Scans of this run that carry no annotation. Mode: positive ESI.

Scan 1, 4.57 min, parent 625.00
608.169 285
607.166 999
523.272 170
479.246 110
449.309 503
427.102 145
325.071 211
311.183 331
273.168 439
84.960 117

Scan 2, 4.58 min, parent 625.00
608.170 239
607.166 862
523.274 292
479.248 187
465.268 171
450.314 237
449.310 999
311.184 521
273.168 707
84.960 174

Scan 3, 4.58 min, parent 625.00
621.384 182
607.166 394
523.273 282
479.247 222
465.268 257
450.313 230
449.310 999
311.184 420
273.167 623
84.960 204

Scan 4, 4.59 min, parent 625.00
621.384 232
607.166 244
523.273 334
479.247 278
465.268 381
450.313 217
449.310 999
311.184 460
273.168 557
84.960 225

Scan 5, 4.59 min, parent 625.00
621.383 338
523.273 461
479.247 475
465.267 717
449.310 999
351.178 363
311.183 544
296.148 259
273.167 545
84.960 335

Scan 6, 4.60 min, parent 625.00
621.385 400
523.273 528
479.246 590
465.268 999
449.309 705
351.178 458
311.183 613
273.168 426
112.113 347
84.960 375

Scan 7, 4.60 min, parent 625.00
621.385 296
523.273 401
509.294 367
479.246 588
465.267 999
449.310 290
351.179 422
311.183 483
112.113 315
84.960 306

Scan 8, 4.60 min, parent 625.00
621.383 237
523.273 298
509.293 386
479.247 493
466.271 197
465.267 999
351.178 330
311.184 414
112.112 250
84.960 228

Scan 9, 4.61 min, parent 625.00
621.384 173
523.272 188
509.293 330
479.246 394
466.271 174
465.267 999
351.178 220
311.183 310
112.112 200
84.960 182

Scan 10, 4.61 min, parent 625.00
621.384 210
523.272 149
509.293 254
479.246 400
466.272 215
465.267 999
351.179 179
311.183 312
112.113 189
84.960 162

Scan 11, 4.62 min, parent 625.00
621.384 260
509.292 180
479.246 464
466.271 193
465.267 999
402.301 170
351.178 174
311.184 276
200.071 164
112.112 214

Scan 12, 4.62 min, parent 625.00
621.384 380
523.274 204
479.247 617
466.272 203
465.267 999
402.300 183
351.179 194
311.183 272
200.071 251
112.113 225

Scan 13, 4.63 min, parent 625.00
621.384 524
523.272 235
479.247 778
465.267 999
402.301 204
351.179 270
311.183 241
305.101 227
200.071 408
112.112 267

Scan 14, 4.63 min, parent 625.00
621.384 475
523.273 195
479.247 820
466.271 188
465.267 999
365.194 223
351.178 278
305.100 277
200.071 440
112.112 282

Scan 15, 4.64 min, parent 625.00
621.384 377
479.246 619
466.272 189
465.267 999
365.194 185
351.179 244
305.100 259
200.071 432
149.024 179
112.112 251

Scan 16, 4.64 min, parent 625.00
621.384 262
479.247 403
466.272 200
465.267 999
391.230 140
351.178 183
305.100 221
200.071 324
149.024 140
112.112 200

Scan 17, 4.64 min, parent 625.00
621.384 223
479.247 303
466.272 204
465.268 999
391.230 108
351.179 158
305.100 193
200.071 259
149.024 136
112.112 172

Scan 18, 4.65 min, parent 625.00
621.384 246
479.247 273
466.271 217
465.268 999
391.231 124
351.179 140
305.100 231
200.071 233
149.024 154
112.112 163

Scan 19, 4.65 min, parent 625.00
621.384 298
479.246 277
466.271 205
465.267 999
391.229 137
351.179 148
305.101 313
200.071 258
149.024 206
112.112 172

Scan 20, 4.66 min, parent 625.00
621.384 337
479.247 316
466.271 203
465.267 999
391.231 165
351.179 162
305.100 427
200.071 290
149.024 281
112.112 156

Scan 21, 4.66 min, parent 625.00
621.383 311
479.246 297
466.272 189
465.267 999
463.251 133
391.231 147
305.100 455
200.071 322
149.024 305
84.960 134

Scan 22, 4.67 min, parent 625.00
621.384 220
479.247 271
466.271 203
465.267 999
463.251 113
391.230 133
305.100 377
200.071 301
149.023 231
112.112 109

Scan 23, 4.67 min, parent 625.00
621.388 135
479.248 241
466.273 175
465.269 999
365.196 109
305.101 303
200.072 245
149.024 182
112.112 148
84.960 245

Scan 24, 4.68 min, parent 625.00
621.384 113
501.229 89
479.247 286
466.270 194
465.267 999
391.231 90
365.194 116
305.101 186
200.071 167
149.024 132

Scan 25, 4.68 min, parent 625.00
621.383 109
501.228 101
479.246 326
466.271 201
465.267 999
391.229 89
365.194 127
305.101 148
200.071 105
149.024 103

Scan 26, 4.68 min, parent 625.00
621.384 98
562.394 136
501.228 111
479.247 386
466.271 195
465.267 999
365.194 145
305.100 140
224.144 114
149.024 102

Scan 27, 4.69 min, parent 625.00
562.394 220
501.229 129
479.247 429
466.271 195
465.267 999
454.328 110
365.194 161
305.100 129
224.143 153
149.024 100

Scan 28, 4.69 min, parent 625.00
562.394 353
501.228 126
479.247 453
466.271 182
465.267 999
454.328 131
365.194 163
305.101 165
224.143 137
149.023 114

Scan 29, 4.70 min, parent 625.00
563.397 113
562.394 396
479.246 411
466.270 190
465.267 999
454.328 103
365.193 167
305.100 169
224.143 100
149.023 111

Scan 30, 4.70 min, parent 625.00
563.397 97
562.394 377
479.247 337
466.271 197
465.267 999
365.194 185
317.194 75
305.101 191
149.023 134
84.960 85

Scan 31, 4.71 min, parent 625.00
563.397 99
562.394 347
479.247 281
466.272 201
465.267 999
365.194 207
305.100 227
208.113 85
149.023 149
84.960 91

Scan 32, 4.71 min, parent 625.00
562.394 316
479.247 299
466.272 193
465.267 999
365.193 242
317.194 101
305.100 292
200.071 132
149.023 197
84.960 107

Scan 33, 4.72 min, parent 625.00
562.395 297
479.247 310
466.272 191
465.268 999
365.194 334
317.195 157
305.100 435
254.212 137
200.071 245
149.024 271

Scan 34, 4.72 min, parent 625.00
562.394 330
479.246 356
465.267 999
365.194 529
317.194 232
305.100 628
254.211 238
200.071 482
149.023 411
84.960 191

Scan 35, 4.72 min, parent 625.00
562.393 444
479.246 404
465.267 999
365.193 827
317.194 362
305.100 895
254.212 390
200.071 919
149.023 651
84.960 270

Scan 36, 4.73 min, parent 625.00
567.300 267
562.393 469
479.248 279
465.267 509
365.194 849
317.194 364
305.101 835
200.071 999
149.023 598
84.960 280

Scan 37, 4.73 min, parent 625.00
567.299 240
562.394 601
553.286 245
365.194 858
317.194 365
305.100 718
200.144 233
200.071 999
149.023 521
84.960 265

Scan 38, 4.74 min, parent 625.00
567.299 248
562.394 688
365.193 845
317.193 272
305.100 522
200.144 233
200.071 999
184.113 252
149.024 376
84.960 222

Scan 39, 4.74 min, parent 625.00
567.298 191
562.393 581
365.194 784
317.194 220
307.152 209
305.100 323
200.144 239
200.071 999
184.112 222
149.023 197

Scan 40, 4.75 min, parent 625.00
562.393 416
365.194 690
317.194 161
311.184 139
307.152 194
305.100 154
200.144 183
200.071 999
184.112 178
84.960 141

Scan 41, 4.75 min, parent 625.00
562.393 277
509.293 131
365.193 660
317.195 135
307.153 195
201.073 119
200.143 132
200.071 999
184.113 140
84.960 135

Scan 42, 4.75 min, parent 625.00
567.299 110
562.394 229
523.272 116
509.293 174
366.197 117
365.194 629
317.194 146
307.152 185
200.071 999
84.960 118

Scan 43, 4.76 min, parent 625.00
562.393 210
523.273 140
509.293 232
366.198 121
365.194 687
317.193 146
307.152 180
201.074 118
200.071 999
84.960 121

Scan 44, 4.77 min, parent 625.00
567.298 192
562.394 396
523.272 335
509.293 661
365.193 768
317.193 270
307.152 208
280.191 198
200.071 999
84.960 230

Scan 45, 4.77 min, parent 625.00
567.298 220
562.393 502
523.273 462
509.293 999
443.226 198
365.194 762
317.194 285
307.152 226
200.071 732
84.960 254

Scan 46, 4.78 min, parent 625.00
567.299 198
562.393 494
523.273 414
509.293 999
443.226 204
365.194 523
317.194 198
200.071 339
130.123 202
84.960 238

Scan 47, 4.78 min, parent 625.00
567.300 198
562.393 594
523.273 523
510.297 187
509.293 999
443.226 210
365.194 485
307.153 180
130.123 290
84.960 222

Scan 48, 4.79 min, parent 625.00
567.298 194
563.396 203
562.394 757
523.273 680
510.297 206
509.294 999
365.194 521
130.123 391
112.112 195
84.960 226

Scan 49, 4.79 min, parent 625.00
567.300 195
563.397 270
562.394 999
523.273 799
510.298 176
509.293 963
365.194 539
130.123 479
112.113 216
84.960 252

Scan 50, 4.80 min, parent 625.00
563.397 290
562.393 999
523.272 613
510.297 150
509.293 773
365.193 481
311.183 134
130.123 393
112.113 156
84.960 183

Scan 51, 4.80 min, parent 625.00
563.397 270
562.394 999
523.273 490
510.297 133
509.294 719
365.193 478
362.192 129
130.123 393
112.113 133
84.960 138

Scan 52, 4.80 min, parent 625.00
563.398 290
562.395 999
523.273 412
510.298 176
509.294 802
365.194 548
362.193 137
130.123 425
112.113 134
95.086 144

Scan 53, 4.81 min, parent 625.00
563.396 272
562.394 999
523.273 384
510.298 178
509.294 860
365.194 635
307.152 134
130.123 500
112.112 130
95.086 148

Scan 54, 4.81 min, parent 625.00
563.397 279
562.394 990
523.273 381
510.297 209
509.293 999
366.197 150
365.194 812
307.152 171
130.123 509
95.086 153

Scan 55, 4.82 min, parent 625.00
563.397 219
562.394 745
523.273 334
510.298 204
509.294 999
366.198 138
365.194 837
307.152 181
130.123 373
84.960 138

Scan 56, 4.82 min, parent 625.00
563.397 151
562.394 548
523.273 290
510.297 203
509.293 999
366.197 135
365.194 788
307.152 159
130.123 224
84.960 132

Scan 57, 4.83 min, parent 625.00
563.397 107
562.394 367
523.273 266
510.297 217
509.293 999
366.197 119
365.194 723
307.152 148
130.123 103
84.960 111

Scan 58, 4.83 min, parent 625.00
562.393 265
523.272 224
510.296 222
509.293 999
450.293 135
366.197 110
365.193 619
307.151 135
112.112 87
84.960 92

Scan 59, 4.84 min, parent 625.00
562.394 230
523.273 203
510.296 214
509.293 999
450.293 137
366.197 107
365.194 576
307.152 109
112.112 74
84.960 68

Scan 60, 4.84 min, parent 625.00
562.393 260
523.272 229
510.296 226
509.293 999
450.294 121
366.197 110
365.194 627
347.183 72
307.152 110
112.112 73

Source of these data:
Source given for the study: cover crops
Preparation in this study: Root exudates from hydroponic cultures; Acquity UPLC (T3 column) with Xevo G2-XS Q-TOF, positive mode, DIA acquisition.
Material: root exudate
Setting: hydroponic
Method: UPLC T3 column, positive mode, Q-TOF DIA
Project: CoverCrop RootExudates LCMS/MS DIA
Keywords: cover crops, root exudates
